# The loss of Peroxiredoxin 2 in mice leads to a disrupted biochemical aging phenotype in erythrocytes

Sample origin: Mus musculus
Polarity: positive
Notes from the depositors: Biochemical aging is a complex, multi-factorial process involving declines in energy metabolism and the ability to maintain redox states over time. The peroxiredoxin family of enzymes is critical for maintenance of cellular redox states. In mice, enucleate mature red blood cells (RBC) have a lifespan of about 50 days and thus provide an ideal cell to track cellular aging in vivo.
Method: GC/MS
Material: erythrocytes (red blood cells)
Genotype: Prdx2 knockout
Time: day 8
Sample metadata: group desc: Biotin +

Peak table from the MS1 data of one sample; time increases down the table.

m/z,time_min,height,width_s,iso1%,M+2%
117.2,14.11,7.1e4,1,-,-
204.3,14.11,6.9e4,2,-,-
149.1,14.11,6.2e4,1,-,-
399.1,14.11,6.0e4,1,-,-
72.2,14.12,1.6e5,6,-,-
249.1,14.12,9.6e4,1,-,-
283.5,14.12,6.9e4,2,-,-
96.1,14.12,1.6e5,8,-,-
340.7,14.13,1.5e5,2,-,-
203.4,14.13,6.7e4,3,-,-
71.2,14.14,9.1e4,2,-,-
192.7,14.14,1.0e5,2,-,-
355.5,14.14,7.5e4,2,-,-
251.1,14.14,7.0e4,2,-,-
279.1,14.14,6.5e4,3,-,-
205.1,14.15,1.3e5,6,-,-
354.7,14.15,8.4e4,2,-,-
132.0,14.16,7.6e4,2,-,-
269.0,14.16,7.2e4,2,-,-
131.2,14.16,7.9e4,2,-,-
71.4,14.16,6.0e4,2,-,-
59.1,14.17,9.2e4,7,-,-
145.4,14.17,9.1e4,1,-,-
204.6,14.17,8.2e4,2,-,-
355.1,14.18,1.2e5,6,-,-
96.6,14.18,8.0e4,1,-,-
57.0,14.18,6.8e4,4,-,-
70.9,14.18,6.8e4,2,-,-
194.2,14.18,6.4e4,3,-,-
85.1,14.18,6.1e4,2,-,-
326.1,14.18,7.2e4,5,-,-
117.2,14.18,6.4e4,2,-,-
96.9,14.18,9.6e4,3,-,-
206.4,14.19,2.3e5,3,-,-
128.7,14.19,6.0e4,1,-,-
190.2,14.19,5.9e4,2,-,-
129.1,14.19,6.3e4,2,-,-
221.2,14.20,1.6e5,3,-,-
210.2,14.20,7.2e4,1,-,-
340.2,14.20,1.1e5,4,-,-
